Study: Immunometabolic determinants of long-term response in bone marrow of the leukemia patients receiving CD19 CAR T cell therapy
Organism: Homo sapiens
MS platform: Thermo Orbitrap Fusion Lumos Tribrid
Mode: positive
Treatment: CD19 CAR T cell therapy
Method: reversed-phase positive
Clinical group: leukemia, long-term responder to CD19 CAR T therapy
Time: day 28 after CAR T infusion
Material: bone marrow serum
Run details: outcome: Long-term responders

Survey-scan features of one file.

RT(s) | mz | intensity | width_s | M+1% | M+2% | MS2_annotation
474 | 1073.299 | 8.2e6 | 2 | 94 | - |
474 | 1073.547 | 8.0e6 | 3 | - | - |
478 | 1083.064 | 8.6e6 | 3 | - | - |
478 | 1082.937 | 5.7e6 | 3 | - | - |
478 | 1067.056 | 5.9e6 | 3 | - | - |
480 | 439.160 | 1.1e7 | 3 | 26 | - |
480 | 474.197 | 5.9e6 | 5 | 24 | - |
483 | 1159.730 | 2.0e7 | 2 | - | - |
483 | 1242.209 | 1.1e7 | 3 | - | - |
483 | 1242.280 | 1.0e7 | 6 | - | - |
483 | 966.331 | 6.8e6 | 4 | - | - |
483 | 1159.930 | 6.1e6 | 6 | - | - |
483 | 1337.918 | 5.9e6 | 5 | - | - |
483 | 1449.242 | 5.7e6 | 5 | - | - |
483 | 1449.324 | 5.7e6 | 2 | - | - |
484 | 1079.306 | 2.9e7 | 3 | - | - |
484 | 1087.185 | 2.3e7 | 2 | - | - |
484 | 1079.119 | 2.2e7 | 3 | - | - |
484 | 1079.181 | 2.0e7 | 3 | - | - |
484 | 1087.247 | 2.0e7 | 3 | - | - |
484 | 1150.992 | 1.9e7 | 5 | - | - |
484 | 1150.926 | 1.9e7 | 4 | - | - |
484 | 1015.759 | 1.9e7 | 3 | - | - |
484 | 1159.596 | 1.7e7 | 3 | - | - |
484 | 1233.207 | 1.6e7 | 4 | - | - |
484 | 1087.059 | 1.6e7 | 3 | 16 | - |
484 | 1233.134 | 1.6e7 | 3 | - | - |
484 | 1015.584 | 1.6e7 | 2 | - | - |
484 | 1159.529 | 1.5e7 | 4 | - | - |
484 | 1242.497 | 1.5e7 | 3 | - | - |
484 | 1023.409 | 1.5e7 | 2 | - | - |
484 | 1079.370 | 1.5e7 | 5 | - | - |
484 | 1023.232 | 1.4e7 | 3 | - | - |
484 | 966.611 | 1.4e7 | 3 | - | - |
484 | 1023.350 | 1.4e7 | 3 | - | - |
484 | 1015.522 | 1.3e7 | 3 | - | - |
484 | 1087.310 | 1.3e7 | 4 | - | - |
484 | 1023.114 | 1.3e7 | 3 | - | - |
484 | 1242.354 | 1.2e7 | 3 | - | - |
484 | 966.499 | 1.2e7 | 4 | - | - |
484 | 959.273 | 1.2e7 | 3 | - | - |
484 | 1023.174 | 1.2e7 | 5 | - | - |
484 | 1233.493 | 1.0e7 | 4 | - | - |
484 | 1242.423 | 9.9e6 | 3 | - | - |
484 | 1328.144 | 9.8e6 | 2 | - | - |
484 | 1159.463 | 9.8e6 | 5 | - | - |
484 | 1438.656 | 9.5e6 | 3 | - | - |
484 | 1233.061 | 9.1e6 | 4 | - | - |
484 | 1150.792 | 9.0e6 | 5 | 257 | - |
484 | 1079.619 | 8.5e6 | 2 | - | - |
484 | 1087.561 | 8.4e6 | 4 | - | - |
484 | 1327.835 | 8.4e6 | 3 | - | - |
484 | 1242.136 | 8.3e6 | 3 | 89 | - |
484 | 959.217 | 8.3e6 | 3 | - | - |
484 | 1078.993 | 7.5e6 | 5 | 154 | - |
484 | 1327.990 | 7.4e6 | 3 | - | - |
484 | 1328.068 | 7.4e6 | 3 | - | - |
484 | 1023.053 | 7.2e6 | 4 | - | - |
484 | 966.388 | 7.1e6 | 4 | - | - |
484 | 1159.327 | 7.1e6 | 4 | 232 | - |
484 | 1438.238 | 6.7e6 | 3 | 112 | - |
484 | 1438.572 | 6.7e6 | 4 | - | - |
484 | 909.103 | 6.5e6 | 5 | - | - |
484 | 1023.707 | 6.5e6 | 5 | - | - |
484 | 1079.245 | 2.2e7 | 3 | - | - |
484 | 1015.818 | 1.8e7 | 2 | - | - |
484 | 1079.055 | 1.5e7 | 4 | - | - |
484 | 1023.292 | 1.4e7 | 3 | - | - |
484 | 1233.349 | 1.4e7 | 3 | - | - |
484 | 1015.937 | 1.3e7 | 3 | - | - |
484 | 1015.878 | 1.3e7 | 2 | - | - |
484 | 959.441 | 1.3e7 | 2 | - | - |
484 | 1142.456 | 1.3e7 | 2 | - | - |
484 | 1071.241 | 1.1e7 | 2 | - | - |
484 | 959.385 | 1.1e7 | 3 | - | - |
484 | 1438.407 | 1.0e7 | 2 | - | - |
484 | 959.329 | 1.0e7 | 3 | - | - |
484 | 1071.365 | 1.0e7 | 4 | - | - |
484 | 1159.797 | 1.0e7 | 3 | - | - |
484 | 1151.328 | 9.7e6 | 3 | - | - |
484 | 1159.864 | 9.6e6 | 3 | - | - |
484 | 1086.996 | 9.3e6 | 3 | - | - |
484 | 1150.858 | 8.9e6 | 5 | 250 | - |
484 | 1071.051 | 8.3e6 | 2 | - | - |
484 | 1008.227 | 7.8e6 | 3 | - | - |
484 | 1079.557 | 7.6e6 | 3 | - | - |
484 | 959.494 | 7.6e6 | 3 | 42 | - |
484 | 1438.823 | 7.5e6 | 3 | - | - |
484 | 1142.255 | 7.5e6 | 2 | 141 | - |
484 | 1071.117 | 7.1e6 | 3 | - | - |
484 | 1224.061 | 7.1e6 | 4 | - | - |
484 | 1223.916 | 6.5e6 | 3 | - | - |
484 | 1016.173 | 6.2e6 | 4 | - | - |
484 | 1008.345 | 6.1e6 | 4 | - | - |
484 | 1008.110 | 5.8e6 | 3 | - | - |
484 | 1071.430 | 5.8e6 | 2 | - | - |
485 | 1151.059 | 1.9e7 | 5 | - | - |
485 | 1233.277 | 1.8e7 | 3 | - | - |
485 | 1015.642 | 1.8e7 | 3 | - | - |
485 | 1015.995 | 1.4e7 | 3 | - | - |
485 | 1015.700 | 1.4e7 | 5 | - | - |
485 | 178.287 | 1.3e7 | 3 | - | - |
485 | 1087.123 | 1.2e7 | 4 | - | - |
485 | 1151.260 | 1.1e7 | 3 | - | - |
485 | 1078.930 | 1.1e7 | 3 | 86 | - |
485 | 1023.470 | 8.6e6 | 4 | - | - |
485 | 1142.524 | 8.2e6 | 3 | - | - |
485 | 1151.394 | 7.8e6 | 3 | - | - |
485 | 1071.178 | 6.5e6 | 4 | - | - |
485 | 1087.624 | 6.5e6 | 5 | - | - |
485 | 952.159 | 6.3e6 | 3 | - | - |
485 | 1144.455 | 5.9e6 | 4 | - | - |
486 | 178.291 | 8.4e6 | 3 | - | - |
486 | 1078.865 | 8.3e6 | 3 | - | - |
486 | 1327.913 | 6.6e6 | 4 | - | - |
486 | 966.442 | 6.4e6 | 5 | - | - |
486 | 1438.488 | 5.8e6 | 4 | - | - |
486 | 1232.991 | 6.8e6 | 6 | - | - |
492 | 226.180 | 6.5e6 | 3 | - | - |
499 | 414.300 | 5.2e7 | 2 | 27 | 5 | C26H40NO3+
499 | 432.311 | 2.0e7 | 2 | 28 | - |
499 | 274.274 | 1.4e7 | 2 | - | - |
499 | 450.321 | 1.3e7 | 2 | 26 | - | C26H44NO5+
507 | 522.355 | 1.7e7 | 66 | - | - | LPC 18:1, C26H52NO7P [M+H]+
511 | 583.255 | 2.7e7 | 2 | 34 | 6 |
511 | 583.757 | 5.7e6 | 2 | - | - |
516 | 414.300 | 6.1e6 | 6 | 33 | - | Glycoursodeoxycholic acid, C26H43NO5 [M+H-2H2O]+
517 | 255.178 | 6.1e6 | 52 | - | - | C15H27OS+
518 | 263.128 | 7.7e6 | 2 | 19 | - | C15H19O4+
518 | 281.138 | 7.2e6 | 2 | - | - |
519 | 228.196 | 1.1e7 | 5 | 14 | - | C13H26NO2+
520 | 496.340 | 1.7e7 | 64 | - | - | LPC 16:0, C24H50NO7P [M+H]+
524 | 158.154 | 7.8e6 | 3 | - | - | C9H20NO+
530 | 414.300 | 3.9e7 | 3 | 28 | 4 | C26H40NO3+
530 | 432.311 | 1.6e7 | 2 | 28 | 4 | C26H42NO4+
530 | 450.321 | 1.2e7 | 3 | 30 | - |
531 | 345.131 | 8.1e6 | 3 | 19 | - | C17H22NaO6+
531 | 163.039 | 6.9e6 | 3 | - | - |
542 | 376.259 | 1.1e8 | 2 | 23 | 3 | C21H34N3O3+
542 | 393.286 | 2.9e7 | 2 | 22 | - |
542 | 421.317 | 1.3e7 | 2 | 24 | - |
542 | 398.241 | 8.5e6 | 2 | 19 | - |
543 | 329.005 | 6.4e6 | 3 | 9 | 32 |
543 | 327.008 | 6.4e6 | 3 | - | - |
544 | 422.143 | 7.7e6 | 2 | 23 | - |
550 | 424.342 | 8.0e6 | 2 | 26 | - | C25H46NO4+
550 | 646.474 | 6.8e6 | 7 | 35 | 8 | C31H68NO12+
551 | 602.447 | 8.0e6 | 7 | 36 | - | C29H64NO11+
554 | 558.421 | 8.7e6 | 6 | 28 | - | C27H60NO10+
554 | 415.212 | 5.3e7 | 2 | 26 | 4 |
554 | 460.269 | 1.6e7 | 2 | 27 | 5 | C26H38NO6+
554 | 432.238 | 1.6e7 | 2 | 25 | 4 |
554 | 437.193 | 1.3e7 | 2 | 27 | 4 |
556 | 514.395 | 7.7e6 | 6 | 32 | 5 |
558 | 792.568 | 8.4e6 | 7 | 40 | 15 |
558 | 139.988 | 8.3e6 | 27 | - | - |
558 | 566.401 | 7.0e6 | 7 | 51 | - |
559 | 400.342 | 6.6e6 | 2 | - | - | C23H46NO4+
559 | 470.369 | 7.6e6 | 5 | 26 | - | C23H52NO8+
559 | 544.387 | 7.3e6 | 8 | 56 | - |
560 | 748.541 | 1.0e7 | 8 | 41 | 11 |
561 | 438.120 | 5.6e8 | 2 | 26 | 3 | C22H18F2N5OS+
561 | 224.063 | 2.2e7 | 2 | 9 | - | C10H8F2N3O+
561 | 369.087 | 2.0e7 | 2 | 21 | - |
561 | 215.064 | 7.4e6 | 2 | - | - | C12H11N2S+
563 | 426.358 | 8.0e6 | 3 | 27 | - | C25H48NO4+
564 | 660.489 | 1.5e7 | 6 | 30 | 9 |
564 | 704.515 | 1.2e7 | 7 | 40 | 8 | C34H74NO13+
564 | 500.361 | 1.0e7 | 6 | 54 | - |
564 | 522.374 | 7.9e6 | 8 | 56 | - |
564 | 639.448 | 7.4e6 | 7 | 75 | - |
564 | 661.461 | 6.4e6 | 7 | 78 | - |
564 | 478.348 | 9.8e6 | 7 | 57 | - |
566 | 617.435 | 8.9e6 | 8 | 70 | - |
567 | 616.463 | 1.4e7 | 7 | 33 | 8 | C30H66NO11+
567 | 595.422 | 1.2e7 | 7 | 56 | - |
567 | 456.335 | 9.9e6 | 8 | 47 | - |
569 | 850.609 | 8.0e6 | 8 | 45 | 15 |
569 | 434.322 | 5.9e6 | 7 | 15 | - |
570 | 573.408 | 1.3e7 | 7 | 66 | - |
570 | 572.437 | 1.2e7 | 6 | 30 | 6 |
570 | 112.018 | 6.5e6 | 4 | - | - |
571 | 806.583 | 1.6e7 | 7 | 39 | 14 |
571 | 551.395 | 1.5e7 | 7 | 60 | - |
571 | 690.481 | 9.6e6 | 7 | 66 | - |
571 | 712.495 | 6.2e6 | 8 | 80 | - |
573 | 529.382 | 1.8e7 | 7 | 49 | - |
574 | 668.469 | 1.0e7 | 8 | 83 | - |
574 | 762.557 | 1.7e7 | 7 | 42 | - |
574 | 646.455 | 1.3e7 | 7 | 66 | - |
574 | 528.411 | 9.5e6 | 5 | 21 | - | C26H58NO9+
575 | 507.369 | 1.7e7 | 7 | 57 | - |
575 | 624.442 | 1.3e7 | 8 | 74 | - |
576 | 112.018 | 8.6e6 | 2 | - | - |
577 | 718.531 | 1.6e7 | 7 | 39 | 10 |
577 | 485.356 | 1.3e7 | 8 | 54 | - |
578 | 741.516 | 7.2e6 | 7 | 71 | - |
578 | 602.429 | 1.6e7 | 8 | 27 | 3 |
580 | 674.505 | 1.4e7 | 7 | 36 | 10 |
580 | 463.343 | 1.2e7 | 7 | 49 | - |
580 | 602.931 | 1.0e7 | 9 | 42 | - |
580 | 719.502 | 9.3e6 | 7 | 74 | - |
580 | 908.651 | 7.0e6 | 8 | 43 | - |
581 | 580.416 | 2.0e7 | 7 | 62 | - |
581 | 140.986 | 6.4e6 | 5 | - | - |
582 | 697.489 | 1.2e7 | 8 | 75 | - |
582 | 441.330 | 7.8e6 | 6 | 45 | - |
583 | 558.403 | 2.4e7 | 7 | 55 | - |
583 | 675.476 | 1.5e7 | 8 | 73 | - |
583 | 864.625 | 1.2e7 | 7 | 47 | 14 |
583 | 630.479 | 1.2e7 | 6 | 35 | 7 | C31H68NO11+
583 | 542.324 | 6.8e6 | 3 | 32 | - | LPC 20:5, C28H48NO7P [M+H]+
585 | 536.390 | 2.2e7 | 7 | 58 | - |
586 | 653.463 | 1.8e7 | 8 | 74 | - |
586 | 820.599 | 1.6e7 | 7 | 47 | 14 |
586 | 770.536 | 6.7e6 | 6 | 69 | - |
587 | 514.377 | 2.0e7 | 7 | 53 | - |
587 | 431.316 | 1.1e7 | 2 | 24 | - | C27H42O4 [M+H]+
587 | 631.450 | 1.9e7 | 8 | 66 | - |
588 | 526.293 | 6.9e6 | 3 | 27 | - | C27H45NO7P+
588 | 468.308 | 1.9e7 | 4 | 25 | 5 | LPC 14:0, C22H46NO7P [M+H]+
588 | 776.573 | 1.7e7 | 7 | 41 | 12 |
588 | 726.510 | 1.2e7 | 7 | 68 | - |
588 | 748.523 | 8.6e6 | 8 | 76 | - |
588 | 586.453 | 8.4e6 | 6 | 30 | 9 |
588 | 140.986 | 7.2e6 | 3 | - | - |
589 | 112.018 | 1.1e7 | 14 | - | - |
589 | 609.437 | 2.0e7 | 8 | 70 | - |
590 | 492.364 | 1.5e7 | 7 | 55 | - |
591 | 502.293 | 1.8e7 | 2 | 28 | 7 |
591 | 704.497 | 1.4e7 | 8 | 70 | - |
592 | 587.424 | 2.1e7 | 8 | 64 | - |
592 | 682.484 | 1.5e7 | 8 | 76 | - |
592 | 732.547 | 1.4e7 | 7 | 44 | 12 |
593 | 140.986 | 7.7e6 | 5 | - | - |
593 | 478.293 | 3.5e7 | 3 | 27 | 4 |
593 | 470.351 | 1.1e7 | 7 | 46 | - |
593 | 922.667 | 6.4e6 | 7 | 59 | 21 |
595 | 565.411 | 2.1e7 | 8 | 59 | - |
596 | 660.471 | 1.8e7 | 7 | 68 | - |
596 | 688.520 | 1.1e7 | 7 | 40 | 10 |
596 | 878.640 | 1.0e7 | 7 | 57 | 18 |
596 | 777.544 | 5.9e6 | 7 | 79 | - |
596 | 755.531 | 8.2e6 | 7 | 85 | - |
597 | 638.458 | 2.0e7 | 8 | 60 | - |
597 | 543.398 | 2.0e7 | 7 | 54 | - |
600 | 521.385 | 1.6e7 | 7 | 56 | - |
600 | 733.518 | 1.1e7 | 7 | 70 | - |
600 | 494.324 | 2.4e7 | 6 | 26 | - |
600 | 616.445 | 1.8e7 | 7 | 66 | - |
600 | 834.615 | 1.2e7 | 6 | 47 | 16 |
601 | 644.494 | 5.8e6 | 6 | 41 | 10 |
602 | 711.505 | 1.3e7 | 7 | 70 | - |
602 | 499.372 | 1.2e7 | 7 | 50 | - |
602 | 484.254 | 5.7e6 | 3 | 24 | - |
603 | 594.432 | 1.9e7 | 8 | 59 | - |
603 | 568.340 | 1.6e7 | 4 | 37 | 8 | LPC 22:6, C30H50NO7P [M+H]+
603 | 116.962 | 6.1e6 | 34 | - | - |
603 | 689.492 | 1.4e7 | 7 | 76 | - |
603 | 790.588 | 1.0e7 | 7 | 47 | 13 |
604 | 291.253 | 8.7e7 | 3 | 17 | 2 |
604 | 335.279 | 5.0e7 | 2 | 20 | - |
604 | 308.280 | 4.6e7 | 3 | 17 | - | C16H38NO4+
604 | 313.235 | 4.0e7 | 2 | 16 | - |
604 | 352.306 | 3.7e7 | 2 | 18 | - | C18H42NO5+
604 | 336.311 | 1.7e7 | 3 | 20 | - |
604 | 357.261 | 1.5e7 | 2 | 23 | - |
604 | 380.337 | 9.5e6 | 3 | 26 | - |
606 | 572.419 | 1.6e7 | 7 | 63 | - |
606 | 667.479 | 1.3e7 | 7 | 75 | - |
607 | 762.539 | 7.2e6 | 7 | 78 | - |
607 | 477.358 | 6.9e6 | 7 | 52 | - |
607 | 746.562 | 8.0e6 | 6 | 35 | 9 |
609 | 112.018 | 1.6e7 | 2 | - | - |
609 | 550.406 | 1.2e7 | 9 | 68 | - |
609 | 544.340 | 7.5e7 | 5 | 28 | 6 | LPC 20:4, C28H50NO7P [M+H]+
609 | 645.466 | 1.2e7 | 8 | 68 | - |
609 | 740.526 | 7.3e6 | 9 | 89 | - |
611 | 305.269 | 1.4e7 | 5 | 18 | - |
611 | 718.513 | 9.2e6 | 7 | 82 | - |
611 | 322.295 | 9.1e6 | 5 | 18 | - |
612 | 454.293 | 9.7e6 | 3 | 23 | - | LPE 16:0, C21H44NO7P [M+H]+
613 | 623.453 | 1.2e7 | 7 | 79 | - |
613 | 528.392 | 1.0e7 | 7 | 56 | - |
614 | 399.326 | 2.6e7 | 2 | 31 | - | C27H43O2+
614 | 601.440 | 1.0e7 | 8 | 72 | - |
614 | 848.630 | 6.4e6 | 6 | 46 | 12 |
614 | 696.500 | 8.8e6 | 8 | 81 | - |
616 | 506.379 | 6.1e6 | 7 | 57 | - |
616 | 674.487 | 7.9e6 | 7 | 78 | - |
618 | 520.340 | 2.0e8 | 6 | 29 | 5 | LPC 18:2, C26H50NO7P [M+H]+
618 | 289.133 | 1.2e7 | 6 | 41 | - |
618 | 288.634 | 1.0e7 | 6 | - | - |
619 | 579.427 | 8.4e6 | 7 | 61 | - |
619 | 577.258 | 6.0e6 | 7 | 38 | - |
619 | 652.474 | 7.5e6 | 8 | 81 | - |
619 | 747.534 | 5.7e6 | 7 | 86 | - |
620 | 784.585 | 5.7e6 | 86 | - | - |
621 | 480.308 | 1.2e7 | 4 | 22 | - | LPE 18:1, C23H46NO7P [M+H]+
622 | 575.256 | 9.1e6 | 3 | 51 | - |
622 | 758.569 | 1.7e7 | 95 | 52 | - | PC 34:2, C42H80NO8P [M+H]+
622 | 725.521 | 6.6e6 | 7 | 64 | - |
622 | 557.413 | 5.8e6 | 8 | 69 | - |
622 | 802.595 | 5.8e6 | 63 | - | - | C44H85NO9P+
623 | 157.988 | 7.9e6 | 78 | 5 | - |
623 | 630.460 | 6.7e6 | 7 | 72 | - |
623 | 111.020 | 3.9e7 | 107 | - | - |
623 | 112.018 | 1.6e7 | 20 | - | - |
627 | 100.011 | 4.9e7 | 79 | - | - |
630 | 524.371 | 4.2e7 | 20 | 28 | 5 | LPC 18:0, C26H54NO7P [M+H]+
630 | 100.510 | 1.6e7 | 43 | - | - |
633 | 140.986 | 1.5e7 | 73 | - | - |
639 | 111.519 | 2.1e7 | 24 | - | - |
639 | 112.018 | 1.5e7 | 20 | - | - |
641 | 124.087 | 1.2e7 | 2 | - | - |
642 | 269.099 | 5.4e7 | 3 | 17 | 5 | C17H17OS+
648 | 546.355 | 1.1e7 | 15 | 38 | 6 | C26H54NNaO7P+
649 | 637.305 | 1.5e7 | 3 | 41 | - |
650 | 682.363 | 6.7e6 | 3 | 34 | - |
657 | 112.018 | 1.4e7 | 12 | - | - |
657 | 100.510 | 1.3e7 | 4 | - | - |
659 | 235.132 | 9.7e6 | 3 | - | - |
659 | 235.632 | 8.7e6 | 3 | - | - |
659 | 190.999 | 7.5e6 | 3 | - | - |
660 | 359.744 | 7.1e6 | 3 | - | - |
662 | 185.983 | 1.6e7 | 86 | 7 | - |
662 | 337.167 | 1.8e7 | 3 | - | - |
662 | 144.957 | 9.0e6 | 77 | - | - |
662 | 339.163 | 6.3e6 | 3 | 22 | 18 |
663 | 100.510 | 1.2e7 | 8 | - | - |
663 | 256.264 | 1.2e7 | 3 | 17 | - |
665 | 532.252 | 4.5e7 | 3 | 38 | 5 |
665 | 496.340 | 6.6e6 | 22 | - | - | LPC 16:0, C24H50NO7P [M+H]+
666 | 235.132 | 2.1e7 | 4 | - | - |
666 | 235.632 | 1.8e7 | 4 | 44 | - |
666 | 190.999 | 1.2e7 | 4 | - | - |
666 | 175.955 | 1.2e7 | 3 | - | - |
666 | 359.744 | 8.3e7 | 3 | 49 | - |
666 | 524.883 | 4.1e7 | 3 | 69 | - |
666 | 359.244 | 3.8e7 | 3 | - | - |
666 | 139.988 | 2.8e7 | 110 | 5 | - |
666 | 353.266 | 2.3e7 | 3 | - | - |
666 | 313.274 | 1.3e7 | 3 | 21 | - | C19H37O3+
666 | 100.510 | 9.5e6 | 2 | - | - |
666 | 690.022 | 6.9e6 | 3 | 94 | - |
666 | 331.284 | 6.8e6 | 3 | - | - |
666 | 480.250 | 5.9e6 | 3 | 30 | - |
668 | 100.011 | 4.0e7 | 20 | - | - |
668 | 112.018 | 1.4e7 | 12 | - | - |
668 | 100.510 | 1.3e7 | 3 | - | - |
668 | 140.986 | 1.1e7 | 6 | - | - |
671 | 554.176 | 1.4e7 | 3 | 49 | 32 |
671 | 371.101 | 1.3e7 | 3 | 28 | 15 |
671 | 355.070 | 6.2e6 | 3 | 27 | 19 |
671 | 385.760 | 8.2e6 | 2 | 53 | - |
673 | 532.251 | 9.5e7 | 3 | 37 | 4 |
674 | 521.420 | 6.2e6 | 3 | 41 | - |
674 | 100.510 | 1.2e7 | 4 | - | - |
674 | 140.986 | 1.2e7 | 7 | - | - |
675 | 184.986 | 1.3e7 | 92 | - | - |
675 | 141.983 | 1.1e7 | 101 | - | - |
675 | 123.080 | 5.9e6 | 13 | - | - | C8H11O+
676 | 186.981 | 5.7e6 | 95 | - | - |
681 | 100.510 | 1.1e7 | 15 | - | - |
682 | 124.087 | 2.5e7 | 2 | - | - | C6H10N3+
682 | 563.428 | 1.3e7 | 2 | 29 | - |
682 | 123.080 | 6.7e6 | 21 | - | - | C8H11O+
686 | 455.334 | 7.9e6 | 3 | 24 | - |
686 | 124.087 | 8.4e6 | 3 | - | - | C6H10N3+
686 | 380.209 | 6.7e6 | 3 | 23 | 40 |
687 | 264.159 | 5.0e7 | 31 | 16 | 2 | C15H22NO3+
687 | 550.629 | 1.0e7 | 3 | 42 | 8 |
687 | 563.428 | 7.4e6 | 3 | 33 | - |
693 | 124.087 | 1.2e7 | 7 | - | - | C6H10N3+
695 | 585.270 | 5.8e7 | 4 | 35 | 7 |
695 | 299.139 | 3.1e7 | 3 | 17 | - |
695 | 583.255 | 6.7e6 | 3 | - | - |
696 | 584.263 | 2.1e7 | 5 | - | - |
696 | 141.983 | 6.7e6 | 5 | - | - |
699 | 387.775 | 1.2e7 | 4 | 57 | - |
699 | 341.305 | 9.2e6 | 3 | 22 | - | C21H41O3+
699 | 566.929 | 8.7e6 | 3 | 73 | - |
699 | 387.276 | 6.3e6 | 4 | - | - |
699 | 359.316 | 6.2e6 | 3 | 22 | - | MG 18:0, C21H42O4 [M+H]+
700 | 381.298 | 2.1e7 | 4 | 21 | - |
701 | 628.195 | 2.2e7 | 3 | 55 | 41 |
701 | 122.096 | 6.4e6 | 4 | - | - | C8H12N+
701 | 617.475 | 6.1e6 | 13 | 39 | - |
715 | 122.096 | 6.9e6 | 7 | - | - | C8H12N+
720 | 122.096 | 6.7e6 | 4 | - | - | C8H12N+
720 | 504.360 | 6.2e6 | 3 | 30 | - |
720 | 111.020 | 5.9e6 | 11 | - | - |
721 | 124.087 | 5.5e7 | 2 | - | - | C6H10N3+
722 | 122.096 | 7.1e6 | 4 | - | - | C8H12N+
725 | 619.491 | 7.2e6 | 12 | 35 | 10 |
727 | 560.415 | 2.0e7 | 3 | 33 | 7 | C30H58NO8+
727 | 537.340 | 1.8e7 | 3 | 31 | 7 |
727 | 515.358 | 1.6e7 | 3 | 30 | 6 | Butyryl trihexyl citrate, C28H50O8 [M+H]+
728 | 144.982 | 1.4e7 | 67 | - | - |
728 | 122.096 | 7.4e6 | 13 | - | - | C8H12N+
